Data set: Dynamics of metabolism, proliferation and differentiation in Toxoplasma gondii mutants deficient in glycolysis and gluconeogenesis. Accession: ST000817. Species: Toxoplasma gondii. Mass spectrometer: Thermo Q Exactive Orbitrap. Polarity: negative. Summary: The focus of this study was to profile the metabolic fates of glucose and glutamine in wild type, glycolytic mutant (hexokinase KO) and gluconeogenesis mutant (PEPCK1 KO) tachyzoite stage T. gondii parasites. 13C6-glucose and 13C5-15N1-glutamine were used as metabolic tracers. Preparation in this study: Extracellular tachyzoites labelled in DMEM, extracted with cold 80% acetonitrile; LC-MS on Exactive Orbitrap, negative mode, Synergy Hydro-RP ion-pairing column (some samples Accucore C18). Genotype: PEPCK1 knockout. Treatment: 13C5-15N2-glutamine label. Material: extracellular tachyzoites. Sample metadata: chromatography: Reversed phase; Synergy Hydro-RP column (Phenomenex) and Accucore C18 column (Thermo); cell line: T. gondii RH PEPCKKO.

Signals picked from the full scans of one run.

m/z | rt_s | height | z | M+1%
776.480 | 1000 | 6.4e4 | - | -
387.114 | 1000 | 6.8e4 | - | -
409.226 | 1000 | 6.7e4 | - | -
229.180 | 1000 | 6.4e4 | - | -
674.950 | 1001 | 1.4e5 | - | -
130.050 | 1001 | 6.0e4 | - | -
572.330 | 1001 | 7.1e4 | - | -
292.104 | 1001 | 1.2e5 | - | -
185.045 | 1001 | 8.7e4 | - | -
205.050 | 1001 | 7.1e4 | - | -
209.081 | 1001 | 7.0e4 | - | -
134.048 | 1001 | 6.8e4 | - | -
201.149 | 1001 | 6.7e4 | - | -
203.092 | 1001 | 6.0e4 | - | -
179.034 | 1001 | 9.5e4 | - | -
227.092 | 1001 | 7.8e4 | - | -
455.250 | 1002 | 2.7e5 | - | -
445.221 | 1002 | 2.4e5 | - | -
227.082 | 1002 | 1.3e5 | - | -
186.113 | 1002 | 8.6e4 | - | -
142.980 | 1002 | 7.8e4 | - | -
404.150 | 1002 | 7.0e4 | - | -
287.971 | 1002 | 6.8e4 | - | -
170.089 | 1002 | 6.8e4 | - | -
361.998 | 1002 | 6.6e4 | - | -
253.144 | 1002 | 6.4e4 | - | -
298.247 | 1002 | 7.5e4 | - | -
168.985 | 1002 | 6.9e4 | - | -
823.521 | 1002 | 6.1e4 | - | -
447.218 | 1003 | 1.2e5 | - | -
895.947 | 1003 | 8.3e4 | - | -
692.459 | 1003 | 7.6e4 | - | -
212.999 | 1003 | 6.5e4 | - | -
696.448 | 1003 | 2.9e5 | - | -
394.976 | 1003 | 2.6e5 | - | -
429.174 | 1003 | 2.5e5 | 1 | 38
656.576 | 1003 | 2.0e5 | - | -
683.595 | 1003 | 1.9e5 | - | -
732.545 | 1003 | 1.4e5 | - | -
230.986 | 1003 | 1.3e5 | - | -
787.485 | 1003 | 1.3e5 | - | -
494.261 | 1003 | 1.3e5 | - | -
416.284 | 1003 | 9.9e4 | - | -
295.137 | 1003 | 9.4e4 | - | -
695.392 | 1003 | 8.1e4 | - | -
446.224 | 1003 | 7.9e4 | - | -
277.059 | 1003 | 7.7e4 | - | -
765.503 | 1003 | 7.4e4 | - | -
776.481 | 1003 | 7.2e4 | - | -
381.152 | 1003 | 6.9e4 | - | -
181.939 | 1003 | 6.8e4 | - | -
249.807 | 1003 | 6.3e4 | - | -
543.350 | 1003 | 1.6e5 | - | -
718.360 | 1003 | 7.5e4 | - | -
121.003 | 1003 | 2.3e5 | - | -
680.575 | 1003 | 1.6e5 | - | -
794.547 | 1003 | 7.4e4 | - | -
201.149 | 1003 | 7.2e4 | - | -
520.332 | 1004 | 1.6e5 | - | -
474.286 | 1004 | 1.4e5 | - | -
725.426 | 1004 | 1.3e5 | - | -
153.018 | 1004 | 1.2e5 | - | -
681.579 | 1004 | 1.1e5 | - | -
774.370 | 1004 | 9.8e4 | - | -
887.565 | 1004 | 9.5e4 | - | -
443.259 | 1004 | 8.0e4 | - | -
346.101 | 1004 | 7.7e4 | - | -
763.467 | 1004 | 6.4e4 | - | -
820.563 | 1004 | 6.2e4 | - | -
667.418 | 1004 | 1.2e5 | - | -
196.024 | 1004 | 1.1e5 | - | -
649.406 | 1004 | 9.7e4 | - | -
729.615 | 1004 | 9.2e4 | - | -
433.332 | 1004 | 8.9e4 | - | -
297.243 | 1004 | 3.6e5 | - | -
160.934 | 1004 | 1.8e5 | - | -
644.395 | 1004 | 1.2e5 | - | -
378.192 | 1004 | 7.8e4 | - | -
169.024 | 1004 | 7.4e4 | - | -
480.970 | 1004 | 6.6e4 | - | -
618.378 | 1005 | 1.3e5 | - | -
213.015 | 1005 | 1.2e5 | - | -
139.943 | 1005 | 1.0e5 | - | -
722.372 | 1005 | 7.1e4 | - | -
772.501 | 1005 | 7.0e4 | - | -
396.259 | 1005 | 6.8e4 | - | -
441.263 | 1005 | 6.2e4 | - | -
674.427 | 1005 | 1.4e5 | - | -
259.064 | 1005 | 9.8e4 | - | -
135.030 | 1005 | 7.0e4 | - | -
211.060 | 1005 | 6.8e4 | - | -
173.045 | 1005 | 6.7e4 | - | -
193.050 | 1005 | 6.4e4 | - | -
119.923 | 1005 | 6.3e4 | - | -
419.282 | 1005 | 1.9e5 | - | -
325.132 | 1005 | 1.4e5 | - | -
313.238 | 1005 | 9.6e4 | - | -
171.830 | 1005 | 9.6e4 | - | -
219.983 | 1005 | 9.3e4 | - | -
246.055 | 1005 | 8.3e4 | - | -
361.998 | 1005 | 6.3e4 | - | -
202.964 | 1005 | 2.7e5 | - | -
196.901 | 1005 | 8.7e4 | - | -
353.216 | 1005 | 8.4e4 | - | -
130.050 | 1005 | 8.1e4 | - | -
221.081 | 1005 | 7.2e4 | - | -
329.152 | 1005 | 6.6e4 | - | -
617.376 | 1006 | 3.0e5 | - | -
184.933 | 1006 | 1.4e5 | - | -
684.589 | 1006 | 9.5e4 | - | -
193.086 | 1006 | 1.0e5 | - | -
181.013 | 1006 | 8.9e4 | - | -
227.201 | 1006 | 7.8e4 | - | -
256.059 | 1006 | 7.7e4 | - | -
315.171 | 1006 | 7.1e4 | - | -
269.139 | 1006 | 7.1e4 | - | -
241.108 | 1006 | 6.3e4 | - | -
640.383 | 1006 | 1.8e5 | - | -
619.375 | 1006 | 1.5e5 | - | -
136.973 | 1006 | 1.2e5 | - | -
490.303 | 1006 | 1.0e5 | - | -
215.032 | 1006 | 9.1e4 | - | -
727.367 | 1006 | 8.5e4 | - | -
377.085 | 1006 | 8.4e4 | - | -
737.344 | 1006 | 8.0e4 | - | -
446.311 | 1006 | 7.1e4 | - | -
266.053 | 1006 | 6.6e4 | - | -
648.407 | 1006 | 3.2e5 | 1 | 31
695.354 | 1006 | 2.9e5 | 1 | 60
705.382 | 1006 | 2.6e5 | 1 | 55
692.620 | 1006 | 2.2e5 | 1 | 40
731.631 | 1006 | 1.9e5 | 1 | 46
453.287 | 1006 | 1.7e5 | - | -
277.184 | 1006 | 1.6e5 | - | -
371.237 | 1006 | 1.3e5 | - | -
177.018 | 1006 | 8.9e4 | - | -
744.551 | 1007 | 3.3e5 | 1 | 45
747.518 | 1007 | 3.3e5 | - | -
744.393 | 1007 | 3.2e5 | 1 | 55
340.203 | 1007 | 2.9e5 | - | -
344.979 | 1007 | 2.6e5 | - | -
773.534 | 1007 | 2.5e5 | - | -
715.511 | 1007 | 2.2e5 | - | -
921.607 | 1007 | 1.8e5 | 1 | 63
337.184 | 1007 | 1.8e5 | - | -
816.448 | 1007 | 1.5e5 | - | -
621.304 | 1007 | 1.5e5 | - | -
666.605 | 1007 | 1.5e5 | - | -
381.174 | 1007 | 1.4e5 | - | -
398.230 | 1007 | 1.4e5 | - | -
141.923 | 1007 | 1.4e5 | - | -
705.616 | 1007 | 1.1e5 | - | -
191.006 | 1007 | 1.1e5 | - | -
451.087 | 1007 | 1.0e5 | - | -
372.126 | 1007 | 1.0e5 | - | -
419.170 | 1007 | 1.0e5 | - | -
283.137 | 1007 | 9.4e4 | - | -
657.579 | 1007 | 9.3e4 | - | -
570.288 | 1007 | 8.9e4 | - | -
709.610 | 1007 | 8.3e4 | - | -
430.973 | 1007 | 7.9e4 | - | -
698.353 | 1007 | 7.1e4 | - | -
137.034 | 1007 | 6.9e4 | - | -
381.265 | 1007 | 6.4e4 | - | -
691.511 | 1007 | 2.0e5 | - | -
860.693 | 1007 | 1.1e5 | - | -
856.607 | 1007 | 8.0e4 | - | -
677.496 | 1007 | 6.9e4 | - | -
818.591 | 1007 | 6.8e4 | - | -
803.436 | 1007 | 1.3e5 | - | -
486.154 | 1007 | 9.3e4 | - | -
697.449 | 1007 | 9.0e4 | - | -
142.980 | 1007 | 8.0e4 | - | -
105.959 | 1007 | 1.8e5 | - | -
671.415 | 1007 | 9.0e4 | - | -
864.568 | 1007 | 6.1e4 | - | -
775.485 | 1008 | 8.7e4 | - | -
641.385 | 1008 | 8.3e4 | - | -
722.373 | 1008 | 7.9e4 | - | -
945.944 | 1008 | 6.6e4 | - | -
763.466 | 1008 | 6.2e4 | - | -
788.491 | 1008 | 6.0e4 | - | -
353.248 | 1008 | 2.6e5 | - | -
244.985 | 1008 | 2.3e5 | - | -
124.000 | 1008 | 1.9e5 | - | -
180.988 | 1008 | 1.5e5 | - | -
146.921 | 1008 | 9.5e4 | - | -
623.345 | 1008 | 7.4e4 | - | -
396.185 | 1008 | 6.6e4 | - | -
182.009 | 1008 | 6.6e4 | - | -
697.351 | 1008 | 1.5e5 | - | -
787.525 | 1008 | 1.2e5 | - | -
994.938 | 1008 | 1.1e5 | - | -
133.922 | 1008 | 9.1e4 | - | -
842.467 | 1008 | 8.6e4 | - | -
315.170 | 1008 | 6.6e4 | - | -
774.482 | 1009 | 2.1e5 | - | -
663.480 | 1009 | 1.1e5 | - | -
485.283 | 1009 | 1.1e5 | - | -
407.300 | 1009 | 1.0e5 | - | -
522.284 | 1009 | 7.1e4 | - | -
257.139 | 1009 | 6.6e4 | - | -
212.910 | 1009 | 6.5e4 | - | -
111.019 | 1009 | 2.9e5 | - | -
944.940 | 1009 | 2.4e5 | - | -
595.967 | 1009 | 9.3e4 | - | -
354.252 | 1009 | 7.4e4 | - | -
289.129 | 1009 | 6.2e4 | - | -
101.980 | 1009 | 1.4e5 | - | -
267.144 | 1009 | 1.2e5 | - | -
527.338 | 1009 | 2.0e5 | 1 | 25
718.475 | 1009 | 7.7e4 | - | -
800.498 | 1009 | 7.7e4 | - | -
548.297 | 1009 | 7.2e4 | - | -
786.481 | 1010 | 1.0e5 | - | -
746.395 | 1010 | 9.5e4 | - | -
227.092 | 1010 | 7.8e4 | - | -
719.534 | 1010 | 7.6e4 | - | -
341.233 | 1010 | 6.2e4 | - | -
619.328 | 1010 | 1.5e5 | 1 | 52
337.184 | 1010 | 1.2e5 | - | -
144.990 | 1010 | 1.2e5 | - | -
829.455 | 1010 | 7.9e4 | - | -
119.946 | 1010 | 1.7e5 | - | -
168.985 | 1010 | 8.8e4 | - | -
138.012 | 1010 | 8.3e4 | - | -
229.108 | 1011 | 8.3e4 | - | -
610.431 | 1011 | 6.3e4 | - | -
294.982 | 1011 | 1.1e5 | - | -
831.660 | 1011 | 8.1e4 | - | -
773.370 | 1011 | 1.9e5 | - | -
761.469 | 1011 | 1.6e5 | - | -
762.464 | 1011 | 1.3e5 | - | -
474.309 | 1011 | 9.5e4 | - | -
309.174 | 1011 | 8.9e4 | - | -
182.873 | 1011 | 7.7e4 | - | -
580.317 | 1012 | 9.4e4 | - | -
215.009 | 1012 | 7.7e4 | - | -
229.071 | 1012 | 1.1e5 | - | -
548.298 | 1012 | 6.5e4 | - | -
245.103 | 1012 | 6.1e4 | - | -
289.129 | 1013 | 9.8e4 | - | -
284.114 | 1013 | 8.7e4 | - | -
130.050 | 1013 | 6.9e4 | - | -
233.102 | 1013 | 1.4e5 | - | -
473.306 | 1013 | 1.8e5 | - | -
765.504 | 1013 | 6.9e4 | - | -
864.568 | 1013 | 6.2e4 | - | -
480.970 | 1014 | 6.8e4 | - | -
310.156 | 1014 | 6.8e4 | - | -
441.252 | 1014 | 1.9e5 | - | -
327.254 | 1014 | 7.7e4 | - | -
618.378 | 1014 | 6.3e4 | - | -
817.451 | 1014 | 6.2e4 | - | -
659.343 | 1014 | 7.6e4 | - | -
261.134 | 1014 | 2.3e5 | - | -
722.506 | 1014 | 2.0e5 | - | -
805.580 | 1014 | 1.3e5 | - | -
822.578 | 1014 | 9.6e4 | - | -
219.087 | 1014 | 8.9e4 | - | -
142.980 | 1014 | 7.5e4 | - | -
776.480 | 1014 | 7.4e4 | - | -
203.092 | 1014 | 6.2e4 | - | -
619.355 | 1015 | 7.7e4 | - | -
439.111 | 1015 | 7.3e4 | - | -
820.563 | 1015 | 6.5e4 | - | -
763.466 | 1015 | 6.3e4 | - | -
748.521 | 1015 | 1.2e5 | - | -
774.537 | 1015 | 1.1e5 | - | -
847.646 | 1015 | 7.6e4 | - | -
197.045 | 1015 | 6.7e4 | - | -
138.012 | 1015 | 6.5e4 | - | -
383.143 | 1016 | 2.0e5 | - | -
666.604 | 1016 | 9.5e4 | - | -
390.314 | 1016 | 8.8e4 | - | -
455.317 | 1016 | 8.0e4 | - | -
746.505 | 1016 | 7.8e4 | - | -
251.148 | 1016 | 7.4e4 | - | -
845.950 | 1016 | 1.6e5 | - | -
485.281 | 1016 | 1.5e5 | - | -
842.467 | 1016 | 1.0e5 | - | -
719.534 | 1016 | 1.0e5 | - | -
432.182 | 1016 | 9.1e4 | - | -
653.301 | 1016 | 8.8e4 | - | -
545.970 | 1016 | 8.2e4 | - | -
806.588 | 1016 | 6.4e4 | - | -
409.311 | 1017 | 6.9e4 | - | -
164.927 | 1017 | 6.6e4 | - | -
667.608 | 1017 | 6.2e4 | - | -
294.982 | 1017 | 8.8e4 | - | -
834.616 | 1017 | 7.8e4 | - | -
861.550 | 1017 | 6.7e4 | - | -
809.506 | 1018 | 1.2e5 | - | -
146.907 | 1018 | 1.1e5 | - | -
249.808 | 1018 | 9.8e4 | - | -
788.491 | 1018 | 7.2e4 | - | -
576.358 | 1018 | 7.0e4 | - | -
253.144 | 1018 | 6.3e4 | - | -
294.182 | 1018 | 1.7e5 | - | -
385.140 | 1018 | 8.1e4 | - | -
745.503 | 1018 | 1.7e5 | 1 | 38
321.210 | 1019 | 1.7e5 | - | -
172.957 | 1019 | 1.3e5 | - | -
830.454 | 1019 | 9.0e4 | - | -
179.070 | 1019 | 1.1e5 | - | -
174.886 | 1019 | 9.8e4 | - | -
162.981 | 1019 | 7.4e4 | - | -
717.472 | 1019 | 1.6e5 | - | -
852.498 | 1019 | 1.3e5 | - | -
885.549 | 1019 | 9.9e4 | - | -
241.108 | 1019 | 8.2e4 | - | -
800.497 | 1019 | 6.5e4 | - | -
153.091 | 1019 | 6.1e4 | - | -
693.469 | 1020 | 9.1e4 | - | -
275.168 | 1020 | 7.7e4 | - | -
111.044 | 1020 | 6.2e4 | - | -
141.966 | 1020 | 1.1e5 | - | -
212.999 | 1020 | 7.2e4 | - | -
203.092 | 1020 | 6.0e4 | - | -
828.453 | 1020 | 1.9e5 | - | -
621.304 | 1020 | 1.7e5 | - | -
863.565 | 1020 | 1.5e5 | - | -
896.441 | 1020 | 9.8e4 | - | -
718.475 | 1020 | 9.5e4 | - | -
812.540 | 1020 | 8.3e4 | - | -
864.497 | 1020 | 7.3e4 | - | -
330.980 | 1020 | 6.3e4 | - | -
127.002 | 1020 | 6.3e4 | - | -
221.081 | 1021 | 1.0e5 | - | -
377.085 | 1021 | 6.5e4 | - | -
745.957 | 1021 | 2.1e5 | - | -
451.130 | 1021 | 8.7e4 | - | -
211.061 | 1021 | 7.2e4 | - | -
599.321 | 1021 | 2.7e5 | - | -
838.482 | 1021 | 2.6e5 | - | -
419.283 | 1021 | 2.4e5 | - | -
797.513 | 1021 | 9.6e4 | - | -
281.248 | 1021 | 7.8e4 | - | -
878.513 | 1021 | 6.2e4 | - | -
691.456 | 1021 | 2.2e5 | 1 | 42
371.236 | 1021 | 2.2e5 | - | -
830.592 | 1021 | 2.0e5 | 1 | 62
887.565 | 1021 | 1.7e5 | 1 | 51
834.616 | 1021 | 9.2e4 | - | -
772.501 | 1021 | 9.2e4 | - | -
864.568 | 1021 | 8.8e4 | - | -
285.207 | 1021 | 7.3e4 | - | -
213.015 | 1021 | 6.8e4 | - | -
858.621 | 1021 | 6.6e4 | - | -
657.437 | 1022 | 3.4e5 | - | -
194.988 | 1022 | 1.6e5 | - | -
609.428 | 1022 | 1.5e5 | - | -
778.560 | 1022 | 1.3e5 | - | -
818.592 | 1022 | 9.5e4 | - | -
647.321 | 1022 | 7.8e4 | - | -
437.310 | 1022 | 6.1e4 | - | -
810.529 | 1022 | 2.2e5 | - | -
859.689 | 1022 | 2.1e5 | - | -
796.511 | 1022 | 1.9e5 | - | -
906.470 | 1022 | 1.6e5 | - | -
798.525 | 1022 | 1.3e5 | 1 | 52
839.486 | 1022 | 1.3e5 | - | -
635.320 | 1022 | 1.0e5 | - | -
856.607 | 1022 | 9.2e4 | - | -
920.486 | 1022 | 8.2e4 | - | -
576.358 | 1022 | 7.0e4 | - | -
243.123 | 1022 | 6.7e4 | - | -
431.193 | 1022 | 1.6e5 | - | -
600.324 | 1022 | 1.1e5 | - | -
181.086 | 1022 | 1.0e5 | - | -
756.480 | 1022 | 1.0e5 | - | -
333.263 | 1022 | 8.3e4 | - | -
275.114 | 1022 | 7.6e4 | - | -
519.118 | 1022 | 7.4e4 | - | -
239.165 | 1022 | 7.1e4 | - | -
333.135 | 1022 | 6.7e4 | - | -
152.034 | 1022 | 6.2e4 | - | -
213.113 | 1023 | 1.8e5 | - | -
141.018 | 1023 | 1.4e5 | - | -
387.114 | 1023 | 1.4e5 | - | -
125.023 | 1023 | 1.4e5 | - | -
433.188 | 1023 | 1.2e5 | - | -
860.693 | 1023 | 1.2e5 | - | -
811.531 | 1023 | 1.1e5 | - | -
786.525 | 1023 | 1.0e5 | - | -
128.034 | 1023 | 1.0e5 | - | -
396.259 | 1023 | 8.0e4 | - | -
430.973 | 1023 | 6.2e4 | - | -
286.861 | 1023 | 6.1e4 | - | -
165.055 | 1023 | 3.6e5 | - | -
155.070 | 1023 | 2.5e5 | - | -
323.133 | 1023 | 2.5e5 | - | -
201.076 | 1023 | 2.1e5 | - | -
311.222 | 1023 | 1.9e5 | - | -
149.023 | 1023 | 1.7e5 | - | -
183.102 | 1023 | 1.6e5 | - | -
295.228 | 1023 | 1.6e5 | - | -
141.091 | 1023 | 1.5e5 | - | -
292.104 | 1023 | 1.5e5 | - | -
229.071 | 1023 | 1.4e5 | - | -
